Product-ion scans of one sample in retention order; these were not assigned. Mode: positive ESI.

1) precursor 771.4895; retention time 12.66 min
771.5005 999
493.2755 198
519.2925 115
494.2805 55
520.2946 30
491.2588 21
184.0723 18
309.2407 15
521.3012 14
243.0810 13
495.2847 11
335.2554 11
471.2972 10
185.0404 9
589.4769 6
203.0504 6
127.0368 6
492.2602 5

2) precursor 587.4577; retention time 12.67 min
309.2416 999
135.1155 926
335.2573 909
147.1167 795
569.4576 763
261.2185 644
109.0997 530
149.1299 525
95.0829 519
121.0993 489
161.1300 481
145.1009 468
175.1469 434
495.4167 420
215.1781 397
227.1772 372
513.4325 350
217.1922 349
243.2097 335
159.1139 334
173.1317 324
133.0987 320
259.2078 310
337.2669 309
187.1465 308
233.1895 289
119.0828 284
107.0855 281
123.1158 268
163.1469 267
235.2039 261
137.1297 256
131.0848 255
189.1651 244
310.2482 241
185.1308 238

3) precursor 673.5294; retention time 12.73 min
355.2633 999
309.2572 599
337.2506 401
356.2653 263
245.1518 239
310.2629 122
357.2762 110
227.1443 104
338.2537 99
215.1806 98
319.2415 67
145.1011 62
149.1296 61
213.1651 53
209.1333 52
373.2668 51
135.1172 50
199.1493 48
147.1159 47
320.2465 47
227.1808 46
246.1549 39
261.1830 39
159.1165 37
265.2530 37
184.0721 32
121.0994 32
259.1721 32
247.2415 31
193.1249 30
201.1592 29
163.1490 28
273.1765 28
207.1357 28
200.1562 26
243.1668 26

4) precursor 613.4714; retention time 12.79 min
261.2232 999
335.2579 843
173.1312 506
595.4650 458
147.1169 398
161.1307 386
259.2046 379
187.1460 347
135.1154 344
149.1320 333
337.2748 310
333.2433 288
159.1126 280
201.1616 261
213.1478 260
336.2585 260
521.4337 231
317.2436 230
133.0969 222
119.0821 221
145.0987 221
121.1015 217
175.1476 217
107.0833 193
611.4243 187
217.1991 182
229.1961 177
131.0818 177
109.1003 169
596.4755 168
539.4396 164
171.1133 163
522.4381 163
231.2100 161
163.1503 159
148.1195 155

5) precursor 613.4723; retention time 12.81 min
335.2579 999
261.2203 608
595.4702 455
337.2735 441
173.1312 432
259.2056 398
147.1151 373
135.1149 367
133.1006 341
109.0993 336
159.1153 329
121.0992 321
161.1314 312
149.1317 299
123.1158 264
521.4357 257
145.0998 248
187.1469 245
131.0841 219
163.1468 214
107.0828 214
185.1313 212
95.0829 211
175.1461 207
333.2425 204
336.2641 175
189.1622 171
539.4446 171
299.2365 169
201.1620 161
596.4747 158
243.2076 142
171.1159 140
105.0693 138
177.1635 136
217.1940 133

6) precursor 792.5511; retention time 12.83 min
335.2566 999
336.2615 260
261.2209 248
184.0731 122
595.4706 116
519.2910 115
337.2687 90
243.2081 74
149.1316 69
135.1166 68
259.2030 61
119.0839 60
121.0991 59
95.0836 52
596.4736 47
107.0830 44
145.0998 42
161.1314 40
613.4830 39
159.1159 39
241.1938 38
133.0987 37
147.1163 33
173.1266 33
614.4797 31
109.0998 30
317.2464 29
105.0680 26
260.2113 25
333.2387 24
163.1456 24
790.5929 24
279.2301 23
131.0807 22
177.1646 22
262.2167 21

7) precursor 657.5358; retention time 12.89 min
357.2774 999
358.2816 282
215.1791 137
247.2398 119
149.1301 98
175.1483 90
265.2527 83
247.1660 82
109.1021 68
243.2106 65
201.1654 62
339.2686 61
147.1155 56
283.2593 56
249.1871 55
321.2569 55
261.1862 53
193.1209 52
135.1134 49
187.1426 49
163.1458 44
163.1059 41
195.1346 40
263.1986 40
217.1947 39
243.1766 39
301.2156 38
359.2889 37
235.1714 35
181.1645 33
111.1100 33
229.1919 32
177.1535 31
185.1248 31
275.2028 29
145.0977 28

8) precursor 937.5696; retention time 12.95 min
659.3611 999
681.3474 808
660.3639 297
775.5309 261
797.5109 228
682.3401 224
313.2734 172
683.3565 119
776.5385 92
314.2760 86
519.2953 83
347.0953 82
661.3663 80

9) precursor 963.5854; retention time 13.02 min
683.3606 999
684.3915 381
313.2738 367
335.2500 246
684.3599 233
336.2798 181
960.6651 181
685.3538 177
801.6060 172

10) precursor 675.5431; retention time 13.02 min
357.2766 999
358.2804 236
339.2689 130
247.1670 108
221.1510 89
175.1475 86
215.1776 86
201.1603 82
229.1936 81
247.2425 75
147.1142 75
261.1862 71
235.1698 65
249.1819 57
133.1006 54
275.1993 53
195.1371 53
135.1163 49
199.1688 49
161.1288 44
207.1367 43
359.2890 43
123.1124 43
299.2366 43
181.1266 42
181.2022 42
195.1784 40
81.0647 37
216.1822 37
672.5769 36
127.0799 35
163.1479 35
640.5665 35

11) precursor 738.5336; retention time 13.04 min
625.4401 999
627.4596 506
184.0728 445
134.9783 372
626.4525 352
138.0589 340
313.1940 274
313.2708 264
131.0802 247
463.2264 237
331.2154 234
342.2896 206
335.2595 201
111.1188 199
150.1050 194
279.2371 194
628.4742 194
736.5673 194

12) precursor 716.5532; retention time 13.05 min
264.2675 999
252.2683 269
265.2708 203
282.2765 160
184.0721 158
518.4913 109
519.4958 81
536.5040 66
272.2534 62
253.2700 55
293.2054 46
603.4662 41
698.5516 40
255.1197 39
520.5088 38
283.2804 36
291.1954 35
95.0849 34
197.1286 33
266.2759 31
713.5251 31
506.5036 30
414.2962 29
91.0513 29
147.0812 28
337.2781 28
265.1111 28
247.2381 27
429.2762 27
591.3545 27
685.3858 27
507.4942 27
109.0679 26
312.2579 26
415.3100 25
605.4801 25

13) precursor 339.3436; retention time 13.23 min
114.0866 999
102.0913 742
111.0816 719
95.0879 653
109.0979 610
97.0597 481
144.1388 439
97.0981 369
205.1969 366
200.1989 310
86.0655 300
135.1145 297
93.0705 293
251.2437 284
256.2667 274
222.2367 267
303.3077 267
125.0967 264
138.1333 254

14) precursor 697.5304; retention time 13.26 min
697.5353 999
414.3004 299
573.4778 196
323.2527 194
215.1795 140
321.2513 135
201.1618 134
199.1521 101
147.1125 100
119.0887 98
574.4976 93
339.2654 84
107.0790 83
306.2050 79
339.1573 74
183.0379 70
133.0996 67
202.1718 65
131.0789 62
229.1559 62
261.2166 62
571.2535 61
311.2786 60
149.1251 58
559.5281 58
239.2347 55
261.1886 55
175.1528 55

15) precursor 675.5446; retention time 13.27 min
357.2779 999
358.2823 280
339.2686 142
265.2518 84
215.1785 81
247.1687 71
247.2414 69
221.1529 66
135.1148 63
149.1308 63
261.1857 62
311.2710 57
175.1470 56
189.1621 54
201.1649 54
163.1475 54
283.2622 52
161.1312 51
275.1975 49
147.1153 48
321.2563 45
359.2821 43
243.2103 39
229.1949 37
193.1208 36
207.1374 35
340.2704 35
121.0998 34
235.1691 34
195.1374 33
181.1239 31
217.1937 29
211.1496 28
177.1638 28
225.1640 26
209.1525 26

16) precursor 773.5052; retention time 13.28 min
773.5162 999
495.2915 205
519.2967 127
184.0708 69
520.2921 47
496.3004 41
203.0537 32
606.4054 30
397.2779 26
521.2799 24
497.3030 22
301.2029 21
611.4707 20
493.2788 17
658.4564 17
407.2057 16
109.0244 16
168.1454 16
339.2638 16
253.1027 15
277.1848 15
613.4446 15
313.2651 14
363.2519 14

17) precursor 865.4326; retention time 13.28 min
697.5356 999
698.5427 428
699.5438 165
697.4613 54
700.5363 54
698.4634 49
323.2539 42
270.1360 40
195.0978 39
189.0892 39
401.2635 38

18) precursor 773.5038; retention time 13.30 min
495.2916 999
519.2885 568
496.2974 226
184.0728 199
493.2729 164
311.2581 125
520.2922 122
335.2531 118
521.3018 93
497.3026 92
277.1774 79
135.1162 66
123.1158 62
185.0391 60
522.3052 60
243.0827 59
185.0793 55
494.2768 50
431.2068 49
121.1048 46
729.4565 41
337.2675 41
473.3005 41
127.0364 40
283.2353 40
572.4745 40
197.0741 39
237.2384 38
313.2791 36
495.2077 36
613.4329 36
771.1304 35
397.2711 34
179.1040 33
771.5811 33
203.0585 32

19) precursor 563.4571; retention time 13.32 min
313.2746 999
215.1785 705
307.2255 665
233.1898 482
314.2764 254
121.0987 250
205.1937 208
135.1145 206
149.1330 200
216.1826 173
95.0842 173
133.0984 173
159.1186 161
308.2292 155
131.0841 130
109.1001 124
239.2372 121
123.1173 115
107.0836 112
173.1326 111
257.2444 103
145.1021 81
334.2328 70
147.1139 67
105.0695 55
234.2009 53
119.0825 49
91.0548 48
117.0694 48
546.4617 47
187.1449 44
206.2010 44
161.1395 44
315.2753 43
150.1352 42
282.2748 41

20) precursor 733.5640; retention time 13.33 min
357.2780 999
359.2942 425
358.2807 349
221.1546 183
149.1322 165
184.0719 165
249.1855 149
360.2996 147
195.1371 140
339.2670 119
247.1704 119
275.1980 117
181.1219 105
235.1673 79
209.1510 78
261.1858 77
163.1496 67
175.1487 66
321.2580 66
189.1615 65
177.1228 65
341.2776 64
340.2776 60
263.1975 59
135.1144 58
229.1935 58
153.0938 58
205.1581 55
323.2740 54
177.1599 53
187.1471 52
123.1143 50
225.1625 49
322.2683 47
151.1111 45
191.1801 45

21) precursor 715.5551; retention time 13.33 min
357.2791 999
359.2944 623
358.2802 274
163.1482 240
249.1866 192
263.2020 151
209.1512 141
221.1511 131
149.1310 125
195.1372 124
360.2979 114
261.1864 103
341.2887 98
205.1572 93
215.1787 83
203.1777 80
175.1456 79
177.1605 79
181.1187 76
191.1451 75
135.1153 71
416.3167 67
237.1826 62
227.1795 62
235.1697 61
110.1047 60
715.5450 59
109.0979 59
275.2009 59
167.1043 57
289.2207 57
161.1315 56
95.0824 46
107.0859 43
187.1488 43
193.1235 43

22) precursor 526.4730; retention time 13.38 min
236.2370 999
224.2363 216
254.2460 105
237.2424 104
236.2004 78
225.2363 69
224.2078 32
86.0965 28
107.0794 28
109.0971 21

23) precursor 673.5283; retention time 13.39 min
357.2766 999
299.2584 540
358.2817 225
281.2480 204
141.1249 200
311.2750 195
339.2665 187
253.2507 157
261.1848 146
247.1712 126
221.1537 119
245.2256 109
195.1394 99
107.0843 94
147.1143 92
275.2038 86
300.2606 85
111.1177 85
211.1439 82
109.1007 82
203.1447 80
161.1330 73
215.1792 71
229.1606 70
99.0854 67
263.2067 66
243.1727 61
189.1606 58
235.1685 58
264.2432 58
321.2564 55
282.2451 54
193.1221 54
163.1510 52
137.0978 51
176.1518 49

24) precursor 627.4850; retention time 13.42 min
624.0328 999
237.2181 226
625.0448 180
109.0995 155
294.2339 150
121.1039 141
145.0553 116
267.2485 104
266.2520 104
623.0279 103
381.2659 102
149.1302 100
163.0735 100
478.9877 97
107.0870 92
189.1628 92
201.1668 88
340.3498 80
143.0847 77
106.0499 75
311.2917 75
227.1811 73
237.1561 71
135.1133 71
542.0113 70
165.1271 69
623.9501 69
137.1353 65
110.1014 62
238.2428 61
297.2632 61
543.0145 61
219.2078 57
351.9541 57
187.1467 56
327.3076 55

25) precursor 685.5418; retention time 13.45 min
575.5039 999
571.4615 953
329.1780 749
261.2238 723
169.0287 717
572.4889 671
153.0797 618
331.2667 598
119.0841 585
264.2419 572
570.4548 565
223.1655 559
239.0965 546

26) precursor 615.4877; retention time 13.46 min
615.4969 999
337.2730 437
261.2220 332
335.2565 320
597.4862 283
135.1157 221
173.1314 179
598.4876 177
95.0840 175
107.0841 150
109.0998 147
133.0989 146
159.1149 136
149.1327 132
119.0848 127
161.1308 127
259.2058 122
243.2095 118
163.1468 116
523.4531 113
121.0991 106
541.4648 99
189.1637 97
147.1151 95
123.1152 88
263.2396 87
287.2355 85
205.1954 84
175.1444 82
105.0670 82
137.1311 81
315.2701 80
187.1486 79
542.4624 75
338.2738 74
247.2042 74

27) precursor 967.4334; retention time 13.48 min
799.5343 999
800.5384 458
801.5295 114
521.3100 77
519.3044 56
802.5484 55
519.2644 44
244.1731 30

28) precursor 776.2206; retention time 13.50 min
355.0712 999
299.0623 577
359.0260 473
223.0633 380
356.0699 364
285.0081 249
371.0991 217
335.2582 179
167.0548 169
300.0627 164
337.2737 159
357.0642 136
224.0616 122
373.0939 121
225.0428 119
429.0918 116
281.0527 114
341.0161 114
297.0794 102
360.0264 102
430.0981 72
287.0033 64
415.0333 62
615.4938 57
301.0636 56
597.4805 56
773.5037 55
616.5063 50
119.0792 49
372.1063 48
431.0776 48
261.2247 47
184.0697 46
266.9946 45
361.0302 43
374.0873 43

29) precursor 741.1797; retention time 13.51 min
299.0607 999
359.0277 616
167.0548 372
239.0939 315
344.9790 308
281.0486 300
300.0598 294
415.0383 240
225.0431 226
360.0284 221
149.0439 206
416.0390 187
285.0100 174
301.0603 167
355.0694 165
147.0641 163
240.0957 128
361.0272 112
429.0920 110
221.0865 91
341.0186 91
184.0717 85
207.0331 83
306.2815 80
283.0504 79
345.9759 68
241.0922 65
226.0414 65
503.1044 63
342.0175 62
629.4753 62
430.0960 61
343.0062 59
168.0541 56
417.0252 52
295.1059 52

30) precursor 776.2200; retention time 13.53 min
355.0692 999
299.0605 598
359.0272 505
223.0630 371
356.0696 357
285.0093 333
371.0995 257
429.0876 222
357.0663 196
360.0287 176
225.0444 155
300.0603 138
281.0476 125
167.0544 117
224.0645 105
361.0245 93
372.1034 89
286.0082 87
341.0161 81
297.0818 79
430.0879 73
149.0450 71
267.0006 67
301.0615 62
373.0916 56
415.0332 55
445.1172 55
431.0874 47
287.0039 47
226.0429 44
374.0813 42
239.0932 37
343.0128 36
503.1073 32
303.0169 31
358.0704 30

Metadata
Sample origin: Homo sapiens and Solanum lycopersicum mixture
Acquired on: maXis
Sample: serum percent: 0; material: mixture of human serum (NIST SRM 1950), human fecal extracts and tomato seedling extract; extract: 70/30 methanol/water, SPE Oasis HLB
Study: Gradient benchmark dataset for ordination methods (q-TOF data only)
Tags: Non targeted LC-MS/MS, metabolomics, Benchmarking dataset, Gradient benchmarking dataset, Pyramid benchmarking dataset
